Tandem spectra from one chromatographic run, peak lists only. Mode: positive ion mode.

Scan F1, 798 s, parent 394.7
89.1:432 107.2:37 130.2:45 133.2:274 151.2:50 177.3:59 195.3:999 196.3:72 377.7:20

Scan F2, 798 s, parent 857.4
95.2:22 97.2:48 107.2:21 125.2:103 153.2:29 171.3:27 173.5:24 189.3:80 203.3:137 204.3:25 227.4:85 259.4:630 260.4:167 313.6:999 314.6:394 483.8:22 497.9:573 498.9:494

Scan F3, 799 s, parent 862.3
95.9:122 96.0:133 173.5:366 313.6:228 347.4:127 405.5:126 443.6:142 444.6:160 497.8:195 498.8:239 605.8:260 606.8:391 607.8:203 660.0:369 661.0:999 662.0:576 701.1:246 702.1:227

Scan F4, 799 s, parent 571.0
87.1:34 89.1:882 90.2:35 130.2:74 133.2:832 134.2:42 173.5:98 177.3:259 221.4:48 239.4:30 283.5:64 327.5:59 371.6:999 372.6:234 554.0:55 555.0:24 571.0:275

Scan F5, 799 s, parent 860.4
173.5:182 173.5:999 221.1:128 259.4:191 260.4:266 311.6:190 313.6:836 314.6:488 315.6:225 366.6:128 499.9:228 500.9:136 660.0:181 664.1:202 750.2:135 824.3:165 825.3:381 860.4:485

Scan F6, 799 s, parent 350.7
71.2:36 89.1:590 90.2:25 107.2:29 130.2:34 133.2:103 151.2:999 152.3:59 333.6:26

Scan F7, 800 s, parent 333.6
59.1:28 66.7:30 69.1:27 71.2:182 85.2:106 89.1:999 107.2:43 129.3:27 130.2:99 133.2:167 151.2:863 152.3:43 165.2:81 173.5:73 173.5:329 251.5:26 291.1:25 333.7:90

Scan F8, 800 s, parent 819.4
173.5:291 173.5:206 217.4:77 227.4:72 255.4:70 273.5:223 291.5:311 292.5:87 311.6:134 313.6:999 314.6:247 365.6:82 383.6:105 587.0:74 604.1:274 605.1:262 622.1:847 623.1:801

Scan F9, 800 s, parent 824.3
91.7:39 154.3:26 173.5:130 173.6:29 246.4:27 313.6:238 314.6:29 349.5:40 350.5:26 389.6:71 484.9:120 497.8:137 498.8:41 567.8:28 568.8:34 599.1:95 628.1:110 824.3:999

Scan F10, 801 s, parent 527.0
87.1:28 89.1:831 90.2:33 130.2:93 133.2:936 134.2:70 173.5:34 177.3:218 178.3:24 221.4:37 239.4:54 283.5:44 327.5:999 328.5:213 509.9:64 510.9:30 527.0:162

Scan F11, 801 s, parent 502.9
81.2:95 95.2:101 109.2:136 113.2:189 121.2:184 125.2:132 155.3:288 167.3:182 173.5:397 223.3:142 233.4:117 251.4:776 252.5:160 283.5:999 284.5:195 308.6:266 502.9:106 502.9:49

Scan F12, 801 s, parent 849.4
105.2:104 109.2:114 151.2:216 227.4:161 245.4:88 247.4:94 303.5:172 311.6:103 313.6:999 314.6:318 321.5:86 413.6:133 483.8:140 484.9:144 634.1:113 635.1:159 652.1:337 653.1:285

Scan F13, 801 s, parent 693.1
81.2:28 83.2:29 97.2:63 107.2:30 125.2:94 135.3:25 153.2:26 173.5:31 189.3:83 203.3:134 227.4:87 259.4:615 260.4:96 311.6:999 312.6:220 481.8:26 495.9:591 496.9:224

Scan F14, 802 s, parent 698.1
85.1:8 173.5:12 225.3:17 311.6:14 443.6:71 444.6:12 495.8:186 496.8:58 535.9:8 698.0:11 698.0:16 698.0:12 698.1:999

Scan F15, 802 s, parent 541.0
87.1:70 89.1:788 95.2:41 103.1:36 109.2:62 133.2:667 134.2:43 146.9:35 173.5:49 177.3:186 209.4:72 227.4:34 239.4:58 277.5:33 283.5:35 327.5:999 328.5:248 541.0:156

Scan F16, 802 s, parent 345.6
65.1:137 67.1:321 69.1:746 71.2:705 81.2:521 83.2:595 95.2:553 97.2:550 109.2:431 111.2:343 173.5:310 173.5:483 195.2:91 300.6:472 301.6:999 328.6:412 329.6:345 345.6:427

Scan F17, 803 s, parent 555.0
81.2:65 89.1:137 95.2:82 109.2:81 133.2:101 146.8:56 173.5:64 226.4:57 251.4:57 255.5:999 256.5:261 311.6:87 327.5:67 510.0:96 537.9:60 554.9:50 554.9:54 555.0:78

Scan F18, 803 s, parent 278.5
151.2:366 166.3:856 167.3:20 173.5:25 219.3:127 278.5:999

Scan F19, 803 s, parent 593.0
83.1:237 97.1:56 99.1:31 101.2:999 102.2:55 127.2:36 129.2:50 173.5:107 173.5:28 245.3:243 246.3:41 309.6:40 310.6:136 313.6:128 314.6:30 327.7:53 331.6:81 593.0:44

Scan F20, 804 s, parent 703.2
81.2:94 87.1:90 89.1:815 133.2:641 173.2:95 177.3:254 210.4:240 284.6:646 285.6:98 313.6:93 474.8:343 475.8:107 503.8:466 504.8:139 513.0:145 522.9:162 703.1:137 703.2:999

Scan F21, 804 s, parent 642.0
81.2:45 89.1:40 95.2:22 109.2:29 111.2:23 121.2:24 173.5:34 173.5:139 279.5:26 311.6:30 313.6:70 385.5:51 415.7:24 434.5:22 477.7:25 497.8:153 498.8:30 642.0:999

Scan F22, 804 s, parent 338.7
69.1:118 71.2:32 81.2:67 83.2:73 85.2:52 95.2:46 97.2:85 101.2:72 109.2:63 111.2:38 121.2:57 135.3:45 146.8:33 146.9:41 173.5:44 303.6:45 321.6:68 338.7:999

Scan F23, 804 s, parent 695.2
81.2:56 95.2:55 109.2:39 121.2:104 139.2:184 173.5:68 203.3:288 204.3:40 241.4:782 242.4:125 259.4:751 260.4:136 311.6:47 312.6:37 313.6:999 314.6:237 497.9:829 498.9:370

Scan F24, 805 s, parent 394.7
71.2:22 89.1:633 90.2:142 102.2:22 107.2:46 130.2:23 133.2:331 134.2:120 151.2:68 152.3:33 173.5:26 177.3:52 178.3:25 195.3:999 196.3:582 197.3:65 378.7:64

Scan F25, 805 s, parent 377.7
71.2:49 89.1:955 90.2:32 107.2:70 130.2:72 133.2:493 134.2:27 139.2:45 151.2:142 173.5:84 177.3:91 195.3:999 196.3:80

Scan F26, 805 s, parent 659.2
87.1:47 89.1:626 130.2:32 133.2:564 173.5:47 173.5:43 177.3:190 221.4:33 313.6:37 402.5:46 459.7:439 460.7:140 497.8:77 498.8:219 499.8:96 642.1:65 659.0:999 659.2:297

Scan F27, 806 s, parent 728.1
93.2:18 95.2:29 109.2:29 121.5:21 168.9:19 173.5:139 253.4:46 311.6:26 313.6:59 471.7:72 497.8:120 498.8:51 531.9:27 535.0:76 539.9:74 540.9:25 553.1:48 728.2:999

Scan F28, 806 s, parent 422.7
89.1:228 109.2:50 113.2:51 127.2:999 128.2:58 133.2:132 149.2:155 173.5:87 173.5:297 173.6:74 177.3:51 195.3:378 239.4:92 255.5:803 256.5:85 377.7:79 422.7:69 422.8:51

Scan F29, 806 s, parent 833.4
95.2:93 109.2:94 146.8:93 146.9:109 173.5:114 305.5:86 311.6:318 313.6:999 314.6:282 323.5:99 388.4:82 397.6:174 398.6:89 604.1:111 618.1:123 636.1:584 637.1:698 833.3:83

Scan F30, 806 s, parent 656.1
87.1:55 89.1:473 97.1:42 109.2:48 127.2:42 130.2:50 133.2:515 173.5:174 177.3:177 183.2:49 313.6:124 401.5:200 459.7:512 497.8:999 498.8:327 499.8:60 617.9:83 642.1:61

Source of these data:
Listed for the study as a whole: Synechococcus, environmental samples
MS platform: Orbitrap ID-X
Preparation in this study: Solid-phase extraction (PPL) of marine DOM and algal extracts; LC-MS/MS on Orbitrap ID-X, positive mode, data-dependent MS2.
Sample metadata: extract: PPL solid-phase extraction; material: algal extract; method: Orbitrap ID-X, positive mode, MS2
Title: DOM Interlab-LCMS 2021 - lab13
Tags: DOM, Interlab study
MassIVE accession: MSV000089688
